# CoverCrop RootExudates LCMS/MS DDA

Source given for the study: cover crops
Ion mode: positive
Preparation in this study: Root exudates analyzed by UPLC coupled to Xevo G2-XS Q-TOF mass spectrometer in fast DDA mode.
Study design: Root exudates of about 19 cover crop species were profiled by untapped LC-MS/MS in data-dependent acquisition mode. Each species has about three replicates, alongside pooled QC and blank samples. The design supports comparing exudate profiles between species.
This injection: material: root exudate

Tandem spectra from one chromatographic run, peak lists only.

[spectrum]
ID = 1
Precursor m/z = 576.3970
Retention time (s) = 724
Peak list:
99.1171|33; 150.0893|34; 157.1202|56; 165.1687|34; 171.0676|35; 178.0541|34; 187.1192|82; 198.9124|100; 223.0565|33; 239.2396|34;
254.1380|44; 264.1259|75; 266.0755|34; 273.1425|32; 278.1693|32; 292.1842|98; 292.1952|76; 294.2726|51; 320.9786|58; 348.2136|33;
435.1151|35; 466.3025|33; 505.9537|30; 506.0316|33; 529.6530|39; 531.3115|37; 535.4458|30; 537.2795|30

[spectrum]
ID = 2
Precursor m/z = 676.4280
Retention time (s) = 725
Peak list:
113.0619|34; 128.0694|36; 133.0875|40; 157.1028|54; 164.9269|37; 245.0841|34; 250.1405|81; 250.1596|60; 307.7361|36; 335.0406|53;
375.2818|64; 445.4395|50; 449.3109|100; 477.3258|86; 481.3114|40; 482.7811|60; 506.3453|43; 535.5046|66; 536.4644|74; 544.3841|39;
551.0633|34; 561.3809|36; 571.2981|36; 611.1426|44; 630.3602|44; 630.4974|43; 632.3664|37; 635.3410|37

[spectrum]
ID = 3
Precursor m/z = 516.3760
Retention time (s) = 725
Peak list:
108.0503|100; 131.0792|30; 149.0226|43; 150.0226|43; 171.0017|54; 175.0695|30; 245.1214|70; 248.0580|56; 249.0666|30; 249.2562|29;
261.9984|27; 265.1054|36; 269.2436|29; 269.2576|27; 303.2970|54; 305.2132|73; 358.1291|54; 371.3171|33; 399.2991|60; 399.3572|36;
418.0570|57; 474.1206|29; 475.3010|57; 475.3302|32; 483.4606|54; 489.2862|70; 498.4066|66; 499.3966|43

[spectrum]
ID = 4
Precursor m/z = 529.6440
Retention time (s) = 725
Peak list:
80.0560|24; 100.1146|29; 165.0572|19; 166.0941|22; 178.1256|35; 191.0241|17; 193.0457|19; 193.1877|23; 210.1133|20; 217.0513|16;
234.9833|27; 238.2086|18; 244.2115|20; 302.2294|91; 360.3071|26; 371.2976|17; 388.2521|22; 401.2307|21; 407.2480|18; 447.2822|19;
448.2076|100; 483.7124|17; 484.3685|18; 485.4008|20; 488.3608|23; 491.0300|20; 500.8893|27; 512.4221|32

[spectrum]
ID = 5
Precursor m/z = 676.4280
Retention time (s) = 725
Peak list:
133.0886|68; 147.0977|30; 159.1387|36; 175.1344|29; 185.1124|35; 246.2270|42; 250.1395|100; 270.1929|33; 271.1511|29; 289.2030|37;
297.1118|66; 313.2840|39; 389.2609|36; 394.1660|33; 401.2800|33; 420.1875|54; 479.1525|32; 483.1094|32; 507.3509|42; 514.4557|35;
521.2059|35; 544.3966|60; 591.3638|36; 598.3802|40; 614.8188|33; 631.4045|30; 659.2701|39; 667.4091|35

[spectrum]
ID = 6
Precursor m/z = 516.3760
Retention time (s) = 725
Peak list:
85.0943|21; 119.0877|21; 127.0685|20; 133.0755|24; 149.0219|20; 174.0513|23; 175.0623|100; 206.9918|20; 229.0504|22; 231.0959|19;
249.0725|20; 251.0184|19; 277.1363|20; 282.1923|24; 288.2273|22; 311.2709|21; 337.1586|27; 352.3298|27; 361.3656|19; 401.2551|21;
429.3620|26; 455.3835|43; 457.2749|23; 475.4181|38; 476.3401|39; 477.0052|27; 498.4114|62; 499.4082|20

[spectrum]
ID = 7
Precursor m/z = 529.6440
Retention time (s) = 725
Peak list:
112.1166|26; 143.1107|74; 156.1064|37; 295.1828|29; 315.1118|31; 321.7231|38; 331.1879|37; 371.3036|31; 391.2387|46; 403.2693|27;
416.9334|27; 421.3575|40; 448.2039|100; 448.2186|99; 477.3640|25; 489.3986|46; 491.3751|46; 492.3676|40; 511.4077|45; 517.9949|26

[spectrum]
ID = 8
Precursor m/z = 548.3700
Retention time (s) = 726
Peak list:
236.1263|100; 237.1239|5; 237.1358|6; 333.2417|3; 439.2705|4; 502.3492|5; 513.4519|2

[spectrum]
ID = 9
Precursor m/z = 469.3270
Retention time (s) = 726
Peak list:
81.0693|23; 83.0496|8; 85.1012|9; 95.0838|8; 97.0988|14; 109.1017|10; 111.0480|31; 130.0613|14; 161.1329|8; 214.1293|9;
215.0758|14; 227.1128|10; 257.1455|8; 305.2528|9; 313.2993|15; 317.3296|8; 329.1738|9; 340.1230|8; 355.1959|13; 387.2648|14;
388.1427|9; 412.1948|9; 423.3225|16; 428.3255|100; 428.3387|28; 452.3074|11; 452.3245|8; 469.3235|34

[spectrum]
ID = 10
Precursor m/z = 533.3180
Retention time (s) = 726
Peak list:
83.0850|34; 95.0901|73; 111.1160|25; 130.0389|29; 149.0159|25; 162.1342|37; 179.0677|38; 191.0362|52; 202.1744|65; 203.0670|30;
214.0076|33; 222.1155|51; 223.0932|34; 283.2053|29; 304.0178|30; 322.3199|41; 459.2382|29; 475.1005|30; 487.3364|33; 492.3465|27;
495.3471|28; 497.3361|27; 503.3395|44; 510.2721|37; 514.6561|100; 515.3589|42; 516.3572|33; 516.4061|35

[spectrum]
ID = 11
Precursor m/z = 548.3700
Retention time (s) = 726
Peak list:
85.0496|3; 85.0827|2; 97.0994|4; 166.0855|2; 209.0837|3; 219.1040|6; 236.1248|100; 237.1319|12; 237.1493|5; 238.1102|2;
238.1879|5; 277.1235|6; 283.1837|4; 308.3175|3; 315.1788|2; 319.1487|3; 355.2336|3; 367.2030|7; 380.2661|2; 420.2851|8;
463.8810|3; 487.3971|6; 491.3237|4; 507.2609|3; 520.2139|6; 521.3752|3; 528.6538|6; 529.6599|3

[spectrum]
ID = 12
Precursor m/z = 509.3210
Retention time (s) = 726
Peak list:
100.1150|26; 108.0860|49; 122.0958|41; 123.0838|30; 169.0518|27; 196.1285|31; 215.9910|25; 238.1922|51; 239.2344|41; 256.2401|30;
275.1774|33; 283.1709|28; 284.9578|25; 285.0607|28; 299.2923|30; 311.3074|42; 342.3049|25; 342.7251|100; 370.1107|31; 401.2601|27;
410.2118|26; 434.1537|48; 447.2297|28; 447.3499|36; 451.3298|86; 454.1754|33; 472.3915|26; 492.3171|30

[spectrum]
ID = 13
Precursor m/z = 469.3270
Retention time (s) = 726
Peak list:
59.0640|14; 79.0388|10; 97.1000|9; 101.0594|11; 109.0995|10; 111.0421|10; 111.0511|29; 133.0842|9; 191.9930|23; 212.1757|9;
224.0558|9; 233.1001|9; 242.1483|9; 265.1130|9; 267.1234|12; 298.1148|9; 364.2614|9; 367.0836|9; 367.2604|17; 387.3136|12;
409.1969|10; 411.2592|12; 418.2316|12; 428.3224|100; 429.2153|19; 429.3219|22; 429.3492|10; 452.2550|11

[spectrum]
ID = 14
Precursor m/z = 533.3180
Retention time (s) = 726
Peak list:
144.0737|23; 221.1528|34; 222.1001|26; 222.1119|100; 227.2471|23; 239.1070|38; 247.2382|25; 302.2898|27; 333.2363|24; 349.1711|26;
391.2553|40; 430.3930|23; 435.2340|36; 437.4052|24; 441.4023|29; 451.2138|24; 456.3871|31; 459.3141|52; 464.2137|24; 492.3193|33;
493.3199|48; 493.3811|48; 509.1376|34; 510.3388|94; 516.3378|34; 531.7300|27

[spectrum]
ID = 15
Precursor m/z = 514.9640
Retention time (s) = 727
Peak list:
124.0378|12; 133.0878|12; 158.1048|15; 189.0233|25; 196.9103|12; 211.2053|12; 242.1769|19; 247.0478|29; 247.0612|26; 248.1937|13;
257.2611|12; 269.1111|15; 269.2478|100; 299.1624|17; 300.1116|16; 329.1294|17; 362.1870|12; 387.2537|12; 410.1908|31; 455.3826|12;
457.2176|13; 474.2451|20; 474.4030|23; 475.2889|12; 480.2536|15; 498.4211|15

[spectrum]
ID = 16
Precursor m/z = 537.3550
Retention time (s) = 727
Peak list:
67.0533|42; 109.1064|42; 139.0978|44; 154.0691|75; 178.1268|36; 195.1709|40; 196.1320|55; 197.0447|67; 213.0758|64; 224.1337|45;
259.1161|36; 282.1410|45; 290.2001|51; 344.1364|36; 381.2678|36; 382.1693|69; 408.1935|44; 413.8170|95; 414.8102|80; 428.3303|51;
430.9068|38; 475.4108|47; 495.7148|82; 496.3315|44; 497.3313|56; 502.3487|78; 502.4142|100; 519.1531|40

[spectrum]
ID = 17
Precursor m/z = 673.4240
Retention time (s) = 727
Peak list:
115.1159|5; 117.0889|4; 148.0041|4; 150.0302|4; 156.1101|4; 177.1171|4; 185.1140|9; 204.1824|6; 210.0864|4; 211.0046|4;
234.0836|4; 254.1368|4; 265.1141|4; 313.2845|4; 336.3306|4; 354.2180|4; 376.2475|4; 380.2317|4; 423.9505|6; 447.3059|4;
545.3184|4; 547.8838|4; 610.1011|6; 633.2999|6; 644.6605|11; 654.1837|9; 673.4320|100

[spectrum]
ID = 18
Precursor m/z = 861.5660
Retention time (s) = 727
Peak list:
184.0744|2; 191.1106|2; 375.0402|2; 400.0096|2; 427.3267|2; 492.7915|2; 494.3026|3; 512.1723|2; 547.4053|2; 594.3394|2;
598.0374|3; 598.8248|3; 608.4717|2; 627.1483|4; 673.4692|2; 696.2335|3; 716.4660|3; 746.2288|2; 763.5394|2; 792.4949|6;
810.4885|3; 828.9563|2; 835.0455|3; 843.6455|2; 844.7302|3; 853.3907|5; 853.9846|2; 861.5696|100

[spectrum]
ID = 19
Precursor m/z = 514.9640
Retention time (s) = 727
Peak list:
129.1023|25; 132.0990|25; 145.0890|59; 155.0741|63; 157.1087|23; 175.1326|19; 205.1505|28; 223.1471|30; 226.9522|21; 235.9301|22;
247.0565|100; 247.0670|45; 259.0751|39; 268.9586|25; 269.2521|22; 271.1841|25; 307.1311|19; 327.7907|23; 328.1389|19; 341.1585|21;
374.2382|24; 427.3557|27; 456.9707|56; 475.3602|39; 488.3233|21; 498.3401|20; 499.5154|50; 500.7130|23

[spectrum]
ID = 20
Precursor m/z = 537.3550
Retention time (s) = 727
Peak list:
97.1004|41; 100.0396|46; 128.1078|58; 139.1078|38; 169.0890|35; 170.1486|35; 178.1726|34; 199.1079|32; 225.1137|42; 247.1885|51;
256.1270|31; 257.1217|32; 262.1271|68; 269.2477|31; 286.1940|42; 327.2924|34; 330.1991|46; 365.2431|41; 391.1964|34; 391.2955|30;
480.1656|42; 491.3481|35; 496.2956|85; 496.3320|42; 497.3660|61; 497.3848|42; 502.3909|68; 514.6686|100

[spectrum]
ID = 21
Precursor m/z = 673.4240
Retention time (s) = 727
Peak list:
134.0915|3; 139.1006|2; 159.1181|2; 196.0756|2; 197.1191|3; 247.0408|4; 287.1615|2; 295.1971|2; 364.6929|3; 369.1943|2;
374.9404|8; 385.3109|3; 411.0794|2; 450.2732|3; 475.5826|2; 544.3571|3; 548.8344|2; 561.3599|3; 570.3361|2; 575.3937|2;
592.3936|5; 614.3441|2; 621.4036|2; 633.9548|2; 654.4551|3; 668.3665|2; 673.4334|100

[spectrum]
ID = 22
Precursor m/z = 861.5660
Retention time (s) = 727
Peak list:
133.0865|3; 251.1047|3; 308.2760|3; 314.9159|4; 341.1679|5; 487.3188|5; 503.9984|4; 513.8297|4; 571.8890|4; 585.3326|3;
591.1749|4; 602.9136|3; 611.7376|6; 633.7552|3; 634.6039|4; 644.6197|6; 693.9929|5; 694.4402|4; 734.2815|3; 760.4045|4;
794.9219|5; 797.7831|4; 799.3597|3; 808.3231|4; 824.5872|4; 832.5277|4; 840.5530|7; 861.5688|100

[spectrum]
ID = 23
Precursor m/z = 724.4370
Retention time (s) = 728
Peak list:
69.0726|2; 106.0343|2; 129.0946|2; 147.1103|6; 177.1193|2; 239.1453|3; 299.1560|6; 330.7694|2; 389.1925|6; 425.1499|6;
427.3167|5; 451.0739|2; 476.8816|3; 482.4484|5; 497.1437|3; 504.1840|2; 514.8314|3; 572.4155|3; 579.4001|3; 580.9240|3;
607.4443|4; 620.2938|2; 648.2004|3; 674.2756|3; 694.4440|2; 694.9509|7; 704.7979|5; 724.4334|100

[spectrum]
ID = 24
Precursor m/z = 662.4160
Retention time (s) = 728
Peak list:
123.0925|3; 194.1521|3; 236.1314|2; 250.1571|5; 303.2000|6; 305.1109|3; 306.1276|2; 311.0318|3; 385.2230|2; 388.2093|3;
411.4643|4; 415.3119|9; 417.1643|3; 442.3229|4; 462.2456|3; 521.4642|3; 530.3902|3; 538.3450|4; 540.7869|3; 577.3468|3;
606.4306|3; 614.3251|5; 622.3519|3; 625.9221|4; 628.3996|5; 639.4400|4; 645.4931|6; 662.4174|100

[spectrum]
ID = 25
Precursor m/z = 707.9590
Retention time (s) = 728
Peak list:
210.1608|46; 222.1586|44; 264.0966|39; 265.1340|37; 306.1675|60; 349.2684|39; 367.3226|42; 436.8085|39; 463.2878|44; 505.8436|44;
508.3688|37; 510.1923|42; 525.4163|53; 578.3683|63; 585.3942|100; 612.2333|56; 616.4207|72; 629.4352|54; 633.2850|42; 636.2538|51;
645.4183|60; 649.4545|60; 667.3746|72; 667.4360|35; 668.3402|56; 673.4595|56; 690.6483|58; 696.2516|39

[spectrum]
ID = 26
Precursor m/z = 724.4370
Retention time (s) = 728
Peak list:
117.0917|29; 140.0769|42; 155.1773|53; 177.1182|85; 233.1705|45; 304.1498|27; 315.1870|44; 321.2254|24; 367.1980|27; 408.9256|57;
434.1661|24; 468.2501|24; 493.1533|24; 541.4119|25; 576.8492|37; 582.8566|24; 591.3613|48; 613.3643|28; 646.0779|29; 647.3337|30;
649.3856|25; 651.4352|27; 665.2928|34; 694.9861|53; 695.4376|100; 695.4538|42; 695.9397|58; 706.5641|54

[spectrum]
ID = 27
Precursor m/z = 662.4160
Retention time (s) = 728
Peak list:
133.0910|32; 144.0736|38; 186.1203|23; 196.1256|24; 208.0931|24; 209.1697|50; 249.2562|24; 250.1375|35; 261.0914|30; 282.2484|42;
315.1664|23; 343.9396|26; 397.1021|35; 419.1967|27; 444.1190|100; 446.2029|24; 450.3281|27; 463.3216|68; 491.3588|25; 516.3834|36;
519.7747|26; 530.3793|29; 544.3981|39; 599.5690|33; 601.4473|24; 606.6785|27; 644.6329|43; 645.3094|27

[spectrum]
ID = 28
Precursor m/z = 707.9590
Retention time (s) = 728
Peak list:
82.9467|60; 85.0675|60; 131.1127|65; 157.1030|50; 191.1219|50; 215.0290|50; 219.9880|53; 222.1370|60; 239.1961|82; 265.1754|50;
268.1569|50; 277.0972|67; 282.0518|53; 370.2584|75; 383.0411|70; 431.1961|63; 451.2955|50; 505.0654|67; 536.3703|58; 567.4318|60;
651.2225|58; 661.4037|53; 663.2968|50; 672.4503|67; 672.9456|90; 681.9570|87; 685.4460|60; 691.2464|100

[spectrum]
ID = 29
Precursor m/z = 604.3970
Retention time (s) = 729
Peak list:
95.0869|4; 149.1280|2; 188.1025|2; 189.1141|2; 201.1615|2; 243.1282|5; 265.2574|4; 277.1488|3; 285.0711|2; 314.1532|3;
323.3520|4; 349.8216|2; 358.1115|2; 367.1851|2; 417.2446|2; 418.2399|2; 434.6834|2; 442.7487|2; 473.4388|2; 475.4933|3;
496.3131|2; 517.3866|3; 551.3272|2; 560.3984|2; 561.3926|5; 581.6898|3; 593.0864|2; 604.4049|100

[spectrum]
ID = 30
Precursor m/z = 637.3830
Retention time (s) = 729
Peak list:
100.1151|3; 119.0969|5; 119.1123|2; 161.0893|5; 204.9267|3; 229.1616|4; 231.0524|2; 257.1300|2; 310.1906|3; 313.8417|3;
398.1815|2; 420.3341|2; 427.7115|4; 436.1413|3; 458.2742|2; 469.1765|3; 474.2965|7; 477.3700|3; 490.3034|2; 492.1673|2;
492.3625|4; 593.4469|2; 597.2889|4; 597.4077|2; 598.3005|5; 609.3813|2; 619.5096|3; 637.3885|100

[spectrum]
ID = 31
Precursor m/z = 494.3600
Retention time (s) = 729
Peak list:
100.0408|64; 100.0488|34; 128.0726|6; 182.1151|98; 182.1249|100; 183.1203|21; 191.1898|10; 210.1472|18; 211.0180|6; 219.1224|9;
224.1318|19; 227.1500|9; 256.1746|8; 303.2155|7; 313.2769|7; 314.2791|6; 325.1200|6; 341.3165|7; 367.0707|9; 394.4214|9;
411.2169|6; 414.2681|10; 431.3561|10; 446.3003|7; 453.3258|19; 459.3004|7; 460.3065|7; 466.3959|7

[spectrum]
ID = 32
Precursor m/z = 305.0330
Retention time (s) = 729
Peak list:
118.0740|37; 121.1004|44; 123.0338|70; 124.0052|37; 133.0928|33; 135.1218|75; 136.1132|77; 196.9624|33; 207.1036|37; 210.0858|37;
219.0732|84; 221.0955|100; 232.1691|33; 233.1011|33; 236.1483|39; 237.1676|37; 238.1513|33; 249.1488|68; 250.8434|35; 258.1464|44;
263.1560|40

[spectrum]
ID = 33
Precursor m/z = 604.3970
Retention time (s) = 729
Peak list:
107.0851|3; 132.0732|4; 135.1161|3; 144.0731|4; 166.0868|3; 167.1846|4; 210.1261|5; 236.1351|3; 239.0825|4; 283.9776|11;
301.7364|4; 355.3208|4; 381.0941|3; 387.1692|4; 410.9339|3; 423.0484|3; 445.2823|4; 463.1895|3; 512.8786|4; 523.2809|3;
559.3561|4; 561.9067|4; 564.3367|5; 575.8912|3; 586.4819|6; 587.3973|4; 600.2066|4; 604.4037|100

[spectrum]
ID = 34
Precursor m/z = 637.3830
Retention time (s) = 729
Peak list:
113.0588|31; 118.0962|40; 127.1501|29; 133.0843|55; 181.0005|28; 187.0408|100; 224.8067|31; 228.1364|29; 245.0788|31; 301.1774|45;
319.2238|39; 328.2691|44; 335.2287|31; 382.2000|39; 387.3233|29; 401.2503|48; 435.2029|57; 473.2779|71; 477.3550|29; 495.2906|76;
505.3347|28; 505.3486|97; 528.6099|36; 531.2662|31; 574.4123|53; 582.2377|31; 583.4030|83; 597.3896|39

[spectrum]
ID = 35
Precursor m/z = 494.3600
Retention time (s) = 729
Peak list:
100.0343|6; 100.0417|27; 100.1134|3; 101.0462|11; 128.0786|5; 139.0712|2; 149.0293|5; 174.0702|4; 182.0996|4; 182.1198|100;
183.1216|9; 200.1312|12; 210.1499|13; 218.1287|3; 236.0744|3; 239.2524|4; 256.1536|5; 305.2561|3; 334.1271|3; 367.2834|4;
405.3721|3; 421.1698|4; 431.2381|3; 431.3690|3; 434.3952|3; 436.7893|3; 453.3326|4; 476.3414|3

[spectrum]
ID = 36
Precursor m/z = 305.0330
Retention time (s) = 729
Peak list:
95.0798|44; 116.0595|37; 151.1109|35; 165.0535|46; 171.1135|35; 177.0803|37; 181.0961|69; 193.0970|46; 207.1160|44; 221.1285|46;
223.8670|35; 236.1127|40; 236.1257|48; 236.1460|100; 246.1107|46; 246.2171|35; 247.1207|65; 257.0763|35; 258.8091|42; 260.2483|48;
261.0430|38; 263.1718|60; 285.7710|38; 287.0592|62

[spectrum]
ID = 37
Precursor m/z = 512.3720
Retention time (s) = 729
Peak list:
100.0339|5; 100.0410|9; 123.1146|3; 123.1241|8; 133.0872|3; 134.0237|4; 165.1606|6; 180.1588|8; 182.1198|76; 200.1317|9;
201.1411|6; 223.1107|5; 241.1768|4; 256.1485|16; 256.1620|6; 256.2711|4; 313.2782|100; 314.2695|7; 314.2864|10; 327.2129|5;
328.2087|4; 435.3962|3; 471.2195|9; 471.3442|10; 472.2758|3; 494.3676|8; 494.3920|33; 495.3877|10

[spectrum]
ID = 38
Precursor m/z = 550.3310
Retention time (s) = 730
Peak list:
146.1195|38; 149.1357|53; 198.9809|34; 220.1991|43; 247.0761|59; 263.8629|36; 266.1672|47; 267.1456|67; 306.2310|41; 313.2302|34;
313.2678|45; 331.2919|40; 339.0403|65; 363.3073|34; 383.1825|79; 406.3402|55; 413.2466|41; 440.1794|41; 440.2295|40; 459.2110|38;
494.2999|48; 497.2116|36; 502.3766|41; 509.3401|41; 510.1614|45; 523.3733|50; 531.2931|36; 550.3267|100

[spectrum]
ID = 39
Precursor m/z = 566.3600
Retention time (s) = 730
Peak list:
132.9896|26; 144.0756|41; 145.1216|24; 171.1227|58; 173.0630|22; 185.0790|26; 252.1651|29; 277.1795|48; 277.1878|65; 279.1248|27;
285.1961|29; 289.2629|24; 309.0467|26; 369.9895|50; 372.2838|23; 447.1205|24; 472.4580|22; 485.2740|25; 485.3100|38; 498.8299|32;
499.3535|24; 507.3962|30; 525.3500|30; 525.3788|36; 530.4128|100; 530.4323|37; 531.4255|25; 548.0095|35

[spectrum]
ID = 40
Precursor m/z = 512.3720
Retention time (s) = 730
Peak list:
100.0364|9; 100.0419|14; 100.0491|16; 101.0446|11; 109.1060|6; 123.1235|6; 133.0846|8; 181.1164|5; 182.1185|81; 183.1253|28;
189.1313|6; 222.1438|5; 256.1562|39; 257.2506|5; 257.2784|6; 313.2783|100; 314.2858|9; 327.2085|5; 370.3212|8; 376.1428|6;
393.2818|5; 404.1544|5; 471.2120|7; 471.3021|6; 471.3498|9; 494.3898|69; 494.4083|21; 495.3706|11

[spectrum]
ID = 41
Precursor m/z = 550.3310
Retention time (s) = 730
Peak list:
79.0539|43; 81.0752|54; 95.0834|44; 97.0657|39; 98.1036|37; 123.1193|39; 128.0641|39; 139.9099|41; 153.0555|46; 181.1864|44;
187.0677|39; 196.1354|39; 208.9973|37; 210.1138|100; 231.0943|56; 234.0657|46; 367.2898|43; 411.2269|46; 450.3734|48; 489.3967|43;
494.2685|39; 494.2915|41; 498.4603|61; 509.3385|41; 514.4059|59; 533.2998|70; 533.3904|70; 544.7034|61

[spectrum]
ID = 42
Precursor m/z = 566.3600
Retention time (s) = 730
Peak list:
97.1070|24; 171.0970|29; 219.1745|32; 221.1376|25; 261.2255|24; 267.1590|25; 269.0886|30; 293.2522|24; 304.1874|28; 313.2877|45;
323.1460|25; 329.0624|29; 338.7735|32; 375.1900|25; 381.2989|27; 397.1460|45; 419.2528|47; 425.7633|28; 441.8187|38; 486.1180|25;
491.5001|24; 506.0941|51; 509.3736|28; 521.3391|39; 525.3379|33; 530.4178|100; 531.4212|50; 550.3920|29

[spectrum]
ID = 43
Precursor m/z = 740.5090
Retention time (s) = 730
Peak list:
59.0614|11; 159.1347|11; 164.0153|52; 166.1216|16; 263.1202|13; 273.1980|37; 288.1821|13; 296.2236|14; 313.3113|17; 441.2338|16;
468.0201|11; 522.4158|13; 523.4084|24; 577.5168|22; 578.5316|21; 590.4122|12; 599.4900|21; 599.5070|34; 599.5275|13; 628.8223|14;
636.3737|15; 651.9534|16; 673.4404|13; 682.2575|22; 697.4767|100; 697.5057|19; 698.4938|23; 717.9428|25

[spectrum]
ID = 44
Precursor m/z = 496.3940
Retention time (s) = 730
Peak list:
124.0788|23; 128.0676|27; 133.0883|53; 168.0783|27; 171.1131|31; 193.1610|20; 194.1562|50; 200.8647|22; 210.1500|20; 217.1557|26;
223.2059|19; 224.1701|45; 226.0823|27; 237.1025|19; 249.0533|62; 261.0959|19; 275.2396|20; 361.3029|88; 383.2695|21; 410.2049|33;
455.3370|51; 456.3577|22; 457.1890|20; 457.2648|20; 457.2838|100; 457.3005|39; 478.3982|37; 491.4048|23

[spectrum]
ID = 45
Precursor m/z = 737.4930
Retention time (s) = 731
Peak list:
99.0846|62; 199.1571|51; 271.1436|49; 351.1305|55; 360.2570|70; 383.9015|60; 385.2480|53; 407.2119|98; 438.0747|53; 467.2515|51;
495.3702|89; 509.3255|55; 523.4821|66; 537.4780|57; 596.7046|66; 615.4978|51; 628.4127|75; 650.9260|100; 656.0276|64; 656.4116|55;
657.4012|64; 661.3282|57; 666.4580|83; 685.8840|53; 692.4149|51; 697.3421|51; 715.4249|96; 728.4335|89

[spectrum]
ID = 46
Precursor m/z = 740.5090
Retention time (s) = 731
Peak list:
130.0942|8; 133.0938|9; 164.0092|84; 193.1305|15; 237.1743|9; 244.1604|9; 285.0240|20; 326.2208|18; 331.2391|18; 396.2587|12;
407.2965|9; 441.2310|13; 441.2466|12; 576.2741|10; 577.5119|30; 577.5245|14; 585.3508|9; 599.5046|60; 599.5308|19; 600.4953|27;
600.5116|37; 614.3588|15; 683.4684|24; 687.4614|9; 697.4616|23; 697.4890|100; 707.9739|16; 718.9312|11

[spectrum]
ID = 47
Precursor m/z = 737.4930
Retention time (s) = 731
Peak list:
110.1019|7; 135.0845|5; 165.1045|7; 211.1082|5; 221.1481|7; 239.0928|7; 253.1662|7; 367.3539|20; 376.2857|6; 385.8038|6;
387.2311|7; 439.1286|5; 442.3582|8; 506.5585|6; 537.1934|5; 557.4565|8; 587.3549|13; 597.4818|12; 603.2018|8; 628.9114|5;
651.3293|8; 686.8987|6; 692.7469|6; 697.4782|6; 701.3470|6; 702.4854|7; 707.3844|6; 737.5004|100

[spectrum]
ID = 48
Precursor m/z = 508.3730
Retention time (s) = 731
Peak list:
85.1046|11; 86.0576|7; 86.0628|7; 96.0432|8; 100.1114|5; 114.0484|26; 114.0541|58; 114.0686|11; 115.0417|6; 196.1330|100;
197.1336|8; 197.1443|7; 214.1420|15; 215.1527|7; 259.0783|5; 302.2136|5; 308.1654|5; 315.2285|7; 327.2702|5; 353.2439|6;
408.3107|12; 421.3416|7; 422.1934|5; 425.2577|10; 428.1875|8; 441.0618|7; 457.3210|5; 494.2367|6

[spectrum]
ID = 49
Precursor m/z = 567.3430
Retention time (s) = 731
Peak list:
70.0675|83; 89.0620|50; 101.0609|46; 127.1527|42; 133.0872|58; 161.0119|42; 182.1295|77; 183.1206|100; 210.1466|46; 229.0430|46;
270.0949|46; 276.1891|46; 277.1805|92; 278.1938|63; 316.1060|44; 333.1549|44; 347.7435|62; 375.2225|54; 392.3027|63; 408.1349|67;
442.8098|54; 452.3511|54; 477.4126|73; 526.3413|86; 526.3616|46; 530.2825|85; 531.4333|93; 540.9155|62

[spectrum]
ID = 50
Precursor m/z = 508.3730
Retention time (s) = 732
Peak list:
97.1013|11; 114.0524|61; 114.0609|24; 115.0476|12; 115.0558|7; 158.0379|7; 171.0705|10; 196.1167|14; 196.1344|100; 210.1232|8;
211.0414|10; 239.2389|10; 242.2172|8; 249.1926|20; 268.2711|16; 270.1653|14; 311.2137|16; 341.0991|16; 367.2876|33; 373.2316|7;
381.1544|10; 385.8220|13; 410.1633|8; 467.3272|11; 468.2990|10; 473.2867|10; 490.2278|12; 508.3794|89

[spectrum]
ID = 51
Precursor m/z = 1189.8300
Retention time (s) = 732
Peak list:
400.1548|43; 521.0660|100; 582.2098|41; 584.9101|66; 613.2131|41; 629.4033|41; 642.3573|45; 650.0229|57; 728.4720|84; 755.5030|73;
785.3209|55; 799.3672|50; 804.6325|66; 877.4177|41; 900.8734|66; 985.4739|57; 991.3074|45; 1015.2847|41; 1143.6860|41; 1144.4089|80;
1183.7997|45; 1185.1445|43
